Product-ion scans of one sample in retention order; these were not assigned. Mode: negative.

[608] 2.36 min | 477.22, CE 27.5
  377.12 : 1000
  378.17 : 137

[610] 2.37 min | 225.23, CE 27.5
  81.01 : 135
  82.31 : 52
  83.05 : 1000
  125.15 : 74
  143.06 : 265
  181.04 : 50
  207.06 : 663
  208.15 : 86

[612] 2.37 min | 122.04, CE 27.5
  76.91 : 12
  77.93 : 113
  121.94 : 1000

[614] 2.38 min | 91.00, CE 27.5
  59.03 : 75
  71.01 : 104
  88.96 : 58
  90.89 : 1000

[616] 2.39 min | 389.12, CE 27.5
  233.10 : 265
  245.08 : 49
  263.02 : 262
  264.22 : 43
  265.12 : 90
  277.11 : 171
  289.08 : 100
  307.04 : 891
  308.22 : 158
  309.14 : 1000
  310.17 : 176
  374.16 : 41

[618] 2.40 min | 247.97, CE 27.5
  134.00 : 50
  203.93 : 1000

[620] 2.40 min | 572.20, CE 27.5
  469.19 : 58
  513.10 : 1000

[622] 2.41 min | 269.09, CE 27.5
  130.92 : 397
  181.15 : 49
  194.09 : 124
  207.12 : 56
  225.09 : 409
  251.11 : 1000
  255.04 : 133

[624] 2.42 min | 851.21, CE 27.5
  272.13 : 124
  499.16 : 393
  579.05 : 96
  741.09 : 232
  741.91 : 79
  750.08 : 109
  820.08 : 1000
  820.98 : 160
  828.90 : 210
  829.67 : 137
  832.86 : 363
  833.65 : 559
  842.10 : 326

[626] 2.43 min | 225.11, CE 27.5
  80.98 : 150
  82.95 : 1000
  125.04 : 84
  143.08 : 202
  181.05 : 68
  192.04 : 115
  207.08 : 571

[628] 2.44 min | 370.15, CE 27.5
  208.06 : 1000

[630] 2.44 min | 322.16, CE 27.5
  159.95 : 1000
  161.05 : 96

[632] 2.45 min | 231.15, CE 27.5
  73.93 : 851
  155.96 : 1000
  156.98 : 94
  187.09 : 68
  188.09 : 66

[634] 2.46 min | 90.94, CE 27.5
  58.97 : 47
  71.02 : 84
  88.99 : 35
  90.91 : 1000

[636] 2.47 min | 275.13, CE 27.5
  108.99 : 71
  126.94 : 1000
  146.84 : 138
  231.01 : 174

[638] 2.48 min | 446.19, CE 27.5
  334.27 : 73
  364.12 : 214
  366.14 : 1000
  367.27 : 211
  400.96 : 42
  402.10 : 76
  427.98 : 46

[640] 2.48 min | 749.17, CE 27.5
  514.20 : 130
  520.38 : 151
  543.32 : 198
  576.42 : 167
  616.27 : 333
  620.68 : 187
  637.87 : 281
  663.33 : 246
  695.21 : 290
  696.75 : 142
  697.38 : 228
  699.18 : 412
  703.29 : 299
  704.66 : 470
  705.48 : 393
  708.19 : 738
  709.55 : 186
  713.29 : 197
  715.61 : 140
  717.14 : 571
  718.00 : 804
  719.25 : 220
  725.93 : 168
  730.24 : 1000
  731.33 : 738
  732.03 : 415
  733.77 : 167
  740.40 : 504

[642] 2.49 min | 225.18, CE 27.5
  80.91 : 135
  82.96 : 1000
  124.98 : 84
  142.99 : 250
  192.12 : 191
  207.08 : 507
  208.03 : 45

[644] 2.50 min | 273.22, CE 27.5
  229.07 : 1000
  230.11 : 91

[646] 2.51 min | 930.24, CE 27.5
  721.32 : 656
  739.48 : 333
  794.97 : 482
  797.13 : 360
  808.95 : 271
  813.17 : 334
  814.66 : 312
  817.55 : 940
  820.32 : 265
  830.16 : 290
  849.66 : 304
  859.29 : 336
  863.83 : 556
  867.22 : 465
  868.33 : 607
  870.26 : 536
  871.01 : 705
  884.60 : 353
  887.32 : 431
  896.63 : 734
  898.45 : 1000
  899.28 : 615
  900.46 : 262
  906.39 : 994
  907.62 : 941
  910.34 : 337
  912.02 : 859
  913.05 : 744

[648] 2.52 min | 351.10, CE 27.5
  263.14 : 168
  289.11 : 141
  307.10 : 1000
  308.15 : 138
  333.07 : 188

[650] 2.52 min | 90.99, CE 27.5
  59.00 : 54
  71.01 : 80
  89.02 : 30
  90.90 : 1000

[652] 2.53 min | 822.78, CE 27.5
  446.19 : 44
  673.10 : 42
  782.71 : 152
  791.65 : 1000
  792.53 : 194
  795.53 : 115
  798.70 : 112
  800.30 : 168
  801.00 : 128
  804.27 : 522
  804.92 : 451
  805.57 : 134
  806.39 : 52
  813.52 : 630
  814.42 : 72

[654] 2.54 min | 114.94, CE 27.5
  70.96 : 23
  114.98 : 1000

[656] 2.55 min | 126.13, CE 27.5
  125.13 : 133
  126.08 : 1000

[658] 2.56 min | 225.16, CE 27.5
  80.93 : 205
  82.90 : 1000
  125.10 : 83
  143.02 : 259
  192.01 : 61
  207.02 : 667
  208.13 : 65

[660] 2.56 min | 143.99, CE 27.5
  99.05 : 15
  124.96 : 20
  143.97 : 1000

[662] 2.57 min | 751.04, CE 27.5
  377.11 : 88
  389.22 : 40
  407.24 : 100
  474.13 : 118
  504.20 : 504
  505.19 : 135
  537.93 : 48
  604.02 : 67
  675.33 : 57
  706.26 : 141
  707.34 : 122
  711.10 : 131
  714.13 : 45
  720.24 : 697
  721.19 : 94
  727.23 : 127
  728.04 : 69
  728.80 : 109
  729.90 : 103
  732.54 : 350
  733.26 : 330
  733.96 : 134
  736.42 : 62
  742.01 : 1000

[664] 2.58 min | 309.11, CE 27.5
  265.02 : 1000
  266.07 : 63

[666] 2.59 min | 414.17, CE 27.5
  190.08 : 159
  294.17 : 51
  341.13 : 422
  342.19 : 66
  352.03 : 45
  353.14 : 285
  354.10 : 54
  355.14 : 48
  396.28 : 354
  397.09 : 1000
  398.24 : 121

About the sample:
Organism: Rattus norvegicus
Mass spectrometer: Thermo Q Exactive Orbitrap
Preparation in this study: Brain hemisphere flash frozen in liquid nitrogen; reversed phase ACE Excel 2 C18-PFP column (100 x 2.1 mm, 2 um); Thermo Q Exactive Orbitrap, positive and negative modes.
Study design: Study of cerebral metabolite pools in rat brain after acute cocaine injection and after withdrawal following repeated cocaine, compared with controls.
Material: brain tissue
Method: negative mode, reversed phase C18-PFP
Sample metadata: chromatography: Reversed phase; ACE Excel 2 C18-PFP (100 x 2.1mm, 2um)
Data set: Cocaine administration and withdrawal
